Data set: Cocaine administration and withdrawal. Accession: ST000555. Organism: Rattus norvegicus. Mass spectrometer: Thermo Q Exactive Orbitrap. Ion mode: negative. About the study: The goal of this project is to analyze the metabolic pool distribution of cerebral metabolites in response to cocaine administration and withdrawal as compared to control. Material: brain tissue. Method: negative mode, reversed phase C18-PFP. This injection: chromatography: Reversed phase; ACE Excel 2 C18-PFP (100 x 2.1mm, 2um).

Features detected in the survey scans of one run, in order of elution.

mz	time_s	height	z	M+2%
492.4	342	6.3e3	-	-
797.1	343	3.0e4	-	-
772.1	343	2.8e4	-	-
932.1	343	1.5e4	1	-
965.2	343	1.4e4	-	-
925.2	343	1.4e4	-	-
433.4	343	1.3e4	-	-
521.7	343	1.1e4	-	-
95.0	343	9.8e3	-	-
602.9	343	9.4e3	-	-
940.4	343	9.2e3	-	-
960.4	343	8.9e3	-	-
943.6	343	7.6e3	-	-
631.6	343	6.7e3	-	-
936.4	343	6.3e3	1	-
251.3	343	3.9e4	1	-
536.2	343	2.1e4	-	-
672.4	343	1.9e4	-	-
245.2	343	1.8e4	-	-
129.0	343	1.6e4	-	-
997.2	343	1.6e4	-	-
585.0	343	1.5e4	-	-
857.4	343	1.4e4	-	-
621.0	343	1.1e4	-	-
918.1	343	8.4e3	-	-
846.5	343	8.1e3	-	-
335.4	344	4.2e4	-	-
797.5	344	2.6e4	-	-
520.5	344	1.1e4	-	-
169.1	344	1.1e4	-	-
804.6	344	7.4e3	-	-
713.3	344	7.3e3	-	-
808.1	344	6.7e3	-	-
575.2	344	2.2e4	-	-
368.9	344	1.4e4	-	-
343.2	344	1.2e4	-	-
680.8	344	1.0e4	-	-
543.4	344	2.9e4	-	-
534.6	344	1.4e4	-	-
374.3	344	1.3e4	-	-
546.3	344	9.9e3	-	-
587.6	344	9.3e3	-	-
994.5	344	8.0e3	-	-
187.1	344	7.4e3	-	-
543.8	345	3.1e4	1	-
809.2	345	2.9e4	-	-
576.5	345	1.6e4	-	-
420.7	345	9.1e3	-	-
565.6	345	6.9e3	-	-
583.9	345	4.4e4	-	-
349.1	345	2.8e4	-	-
809.6	345	2.0e4	-	-
709.7	345	1.7e4	-	-
536.6	345	1.4e4	-	-
523.4	345	1.2e4	-	-
529.4	345	8.1e3	-	-
632.7	346	4.3e4	-	-
684.1	346	3.5e4	-	-
617.4	346	3.4e4	-	-
336.4	346	2.4e4	-	-
871.6	346	2.0e4	-	-
964.3	346	1.6e4	-	-
657.8	346	1.6e4	-	-
585.3	346	1.5e4	1	-
589.2	346	1.5e4	-	-
710.3	346	1.5e4	-	-
667.5	346	1.4e4	-	-
414.7	346	1.2e4	-	-
700.7	346	9.5e3	-	-
457.4	346	8.4e3	-	-
856.1	346	8.2e3	-	-
829.8	346	7.0e3	-	-
628.9	346	6.6e3	-	-
815.6	346	6.1e3	-	-
687.7	346	3.3e4	-	-
888.4	346	2.5e4	-	-
280.4	346	2.2e4	-	-
350.4	346	2.0e4	-	-
496.4	346	2.0e4	-	-
772.0	346	1.9e4	-	-
997.2	346	1.4e4	1	-
640.7	346	1.2e4	-	-
878.6	346	1.0e4	-	-
852.6	346	9.4e3	1	-
615.6	346	7.8e3	-	-
973.6	346	7.5e3	-	-
651.6	346	6.9e3	-	-
201.2	346	6.3e3	-	-
323.4	347	4.8e4	-	-
433.2	347	4.5e4	-	-
859.5	347	4.3e4	1	-
499.3	347	3.0e4	-	-
693.6	347	2.3e4	-	-
466.4	347	2.0e4	-	-
918.4	347	1.7e4	-	-
915.0	347	1.5e4	-	-
926.2	347	1.4e4	-	-
699.3	347	1.2e4	-	-
819.3	347	1.2e4	-	-
811.7	347	1.1e4	1	-
383.4	347	1.0e4	-	-
500.6	347	9.6e3	-	-
691.9	347	9.4e3	-	-
557.4	347	8.0e3	-	-
622.2	347	7.2e3	-	-
138.1	347	6.8e3	-	-
550.1	347	4.0e4	1	-
564.4	347	3.9e4	-	-
554.2	347	3.5e4	-	-
565.3	347	2.6e4	-	-
492.4	347	2.4e4	-	-
706.9	347	2.4e4	-	-
434.3	347	2.3e4	-	-
734.8	347	2.1e4	-	-
271.3	347	2.0e4	-	-
919.4	347	1.8e4	-	-
578.7	347	1.8e4	-	-
324.5	347	1.8e4	-	-
750.3	347	1.3e4	-	-
639.7	347	1.2e4	-	-
563.9	347	1.2e4	-	-
497.4	347	1.2e4	-	-
467.4	347	1.1e4	-	-
371.3	347	1.1e4	-	-
652.9	347	9.8e3	-	-
940.5	347	9.5e3	-	-
272.3	347	8.9e3	-	-
990.8	347	8.3e3	1	-
489.5	347	7.0e3	-	-
783.5	347	6.6e3	-	-
743.2	347	6.4e3	-	-
702.6	347	6.2e3	-	-
417.8	347	5.2e4	-	-
420.0	347	4.1e4	-	-
517.2	347	2.9e4	-	-
601.3	347	2.8e4	-	-
421.1	347	2.6e4	-	-
672.8	347	2.5e4	-	-
677.4	347	2.1e4	1	-
493.4	347	1.8e4	1	-
849.9	347	1.7e4	-	-
405.4	347	1.7e4	-	-
894.5	347	1.5e4	-	-
975.5	347	1.3e4	-	-
435.0	347	1.3e4	-	-
828.7	347	1.2e4	-	-
577.5	347	9.8e3	-	-
900.1	347	8.8e3	-	-
189.1	347	8.5e3	-	-
505.4	347	7.3e3	-	-
822.4	347	7.1e3	-	-
413.2	347	6.4e3	-	-
798.7	347	6.1e3	-	-
459.4	348	4.7e4	-	-
633.0	348	3.8e4	-	-
357.1	348	2.6e4	1	-
707.9	348	2.2e4	1	-
400.6	348	2.1e4	-	-
501.4	348	1.9e4	1	-
851.5	348	1.7e4	-	-
373.6	348	1.7e4	-	-
806.2	348	1.7e4	-	-
539.0	348	1.6e4	-	-
387.2	348	1.5e4	-	-
769.5	348	1.4e4	-	-
950.2	348	1.4e4	-	-
917.5	348	1.2e4	-	-
698.3	348	9.2e3	-	-
461.4	348	8.9e3	-	-
734.4	348	8.6e3	-	-
567.4	348	7.6e3	-	-
928.0	348	7.2e3	-	-
159.0	348	6.9e3	-	-
878.3	348	2.8e4	-	-
313.2	348	2.0e4	-	-
662.6	348	1.7e4	-	-
893.5	348	1.6e4	-	-
720.7	348	1.3e4	1	-
883.4	348	1.3e4	-	-
353.3	348	1.3e4	-	-
945.5	348	1.2e4	-	-
977.7	348	9.6e3	-	-
983.8	348	9.4e3	-	-
982.8	348	8.6e3	-	-
411.7	348	8.5e3	-	-
942.8	348	8.1e3	-	-
207.0	348	6.2e3	-	-
864.4	349	1.7e4	1	28
924.2	349	1.2e4	-	-
985.4	349	1.0e4	-	-
965.9	349	9.7e3	1	-
895.8	349	8.6e3	-	-
765.7	349	8.1e3	-	-
714.5	349	7.9e3	-	-
818.0	349	1.0e4	-	-
735.5	349	1.0e4	-	-
752.5	349	8.9e3	-	-
972.9	349	7.6e3	-	-
838.6	349	6.7e3	-	-
483.2	349	6.6e3	-	-
